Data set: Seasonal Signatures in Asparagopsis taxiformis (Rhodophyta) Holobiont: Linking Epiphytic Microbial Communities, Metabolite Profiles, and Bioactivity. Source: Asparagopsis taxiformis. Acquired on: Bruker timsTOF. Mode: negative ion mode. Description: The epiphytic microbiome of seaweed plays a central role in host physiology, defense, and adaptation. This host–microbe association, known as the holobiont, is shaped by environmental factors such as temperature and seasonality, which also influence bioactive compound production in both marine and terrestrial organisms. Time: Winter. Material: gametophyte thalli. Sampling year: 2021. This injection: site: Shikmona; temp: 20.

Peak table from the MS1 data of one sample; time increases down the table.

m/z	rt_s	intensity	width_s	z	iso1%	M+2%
346.8477	170	1.2e3	8	-	-	-
255.2328	171	1.5e3	21	-	-	-
174.9926	179	1.2e3	5	-	-	-
346.8478	183	1.3e3	14	-	-	-
162.9602	186	1.5e3	6	-	-	-
306.8982	197	1.3e3	11	-	-	-
176.8953	201	1.5e3	16	-	-	-
264.9260	217	1.2e3	13	-	-	-
134.9233	227	1.9e3	97	-	-	-
255.2332	232	1.3e3	24	-	-	-
264.9082	234	1.3e3	13	-	-	-
346.8485	237	1.5e3	31	-	-	-
118.9272	244	1.2e3	11	-	-	-
246.9302	245	1.2e3	13	-	-	-
288.8872	246	2.0e3	143	-	-	-
224.9155	246	1.6e3	16	-	-	-
262.9076	247	1.4e3	23	-	-	-
178.9030	249	1.2e3	7	-	-	-
376.9068	258	1.2e3	7	-	-	-
262.9076	259	1.4e3	23	-	-	-
264.9083	259	1.3e3	6	-	-	-
156.9433	264	1.8e3	89	-	-	-
176.8953	265	1.8e3	120	-	-	-
264.9087	268	1.4e3	5	-	-	-
310.9347	268	1.2e3	23	-	-	-
262.9077	272	1.5e3	19	-	-	-
306.8974	274	1.8e3	151	-	-	-
182.9888	274	1.4e3	11	-	-	-
386.8524	275	1.8e3	14	-	-	-
384.8554	276	1.7e3	4	-	-	-
270.9424	279	1.6e3	44	-	-	-
364.8739	281	1.3e3	10	-	-	-
246.9298	282	1.4e3	32	-	-	-
310.9352	284	1.5e3	12	-	-	-
500.8148	287	1.8e3	90	-	-	-
352.8633	287	1.3e3	22	-	-	-
533.2245	288	1.4e3	7	-	-	-
264.9082	290	1.4e3	20	-	-	-
224.9160	292	1.3e3	14	-	-	-
253.1447	293	1.6e3	5	-	-	-
376.9067	294	1.4e3	41	-	-	-
156.9431	296	1.8e3	40	-	-	-
246.9421	298	1.3e3	13	-	-	-
352.8635	303	1.3e3	8	-	-	-
184.9681	306	1.8e3	13	-	-	-
262.9076	306	1.4e3	5	-	-	-
144.9649	312	1.8e3	110	-	-	-
316.1228	312	1.7e3	5	-	-	-
162.8411	315	1.4e3	8	-	-	-
374.6703	316	2.0e3	22	-	-	-
407.0160	316	1.7e3	23	-	-	-
370.6749	317	1.6e3	23	-	-	-
512.9806	318	1.6e3	12	-	-	-
270.9426	319	1.7e3	29	-	-	-
310.9349	319	1.4e3	28	-	-	-
343.0632	319	1.4e3	7	-	-	-
160.8431	322	1.9e3	34	-	-	-
321.0811	322	1.5e3	14	-	-	-
339.0031	323	2.0e3	17	-	-	-
586.1391	325	2.2e3	6	-	-	-
522.1846	325	1.5e3	5	-	-	-
527.0872	329	2.2e3	5	-	-	-
421.1229	329	1.9e3	5	-	-	-
264.9075	333	1.2e3	6	-	-	-
299.1634	334	2.1e3	7	-	-	-
500.8157	337	1.9e3	67	-	-	-
333.2082	337	1.2e3	7	-	-	-
344.8786	338	1.2e3	6	-	-	-
195.1389	342	2.0e3	5	-	-	-
161.1004	342	1.4e3	30	-	-	-
239.1288	343	1.8e3	6	-	-	-
196.9029	344	1.2e3	12	-	-	-
134.9731	346	1.4e3	21	-	-	-
364.8744	347	1.5e3	33	-	-	-
347.8868	348	2.0e3	59	-	-	-
612.7970	351	1.9e3	91	-	-	-
416.8994	351	1.4e3	23	-	-	-
390.8322	351	1.3e3	19	-	-	-
350.8396	352	1.5e3	19	-	-	-
288.8876	353	1.9e3	65	-	-	-
176.8953	353	1.9e3	22	-	-	-
311.8929	354	1.2e3	18	-	-	-
204.9708	355	1.8e3	150	-	-	-
291.8961	355	1.4e3	26	-	-	-
458.8275	355	1.3e3	27	-	-	-
370.8724	357	1.2e3	15	-	-	-
522.8064	359	1.5e3	65	-	-	-
138.9409	359	1.4e3	4	-	-	-
246.9298	360	1.1e3	8	-	-	-
447.1350	364	2.2e3	5	-	-	-
166.9575	364	2.1e3	162	-	-	-
125.0242	364	1.9e3	7	-	-	-
241.2173	364	1.5e3	30	-	-	-
417.8578	365	1.4e3	23	-	-	-
270.2079	367	2.2e3	9	-	-	-
176.8954	367	1.5e3	14	-	-	-
546.8251	378	2.1e3	93	-	-	-
367.8827	381	2.1e3	44	-	-	-
458.8277	381	1.4e3	21	-	-	-
284.8676	382	1.9e3	75	-	-	-
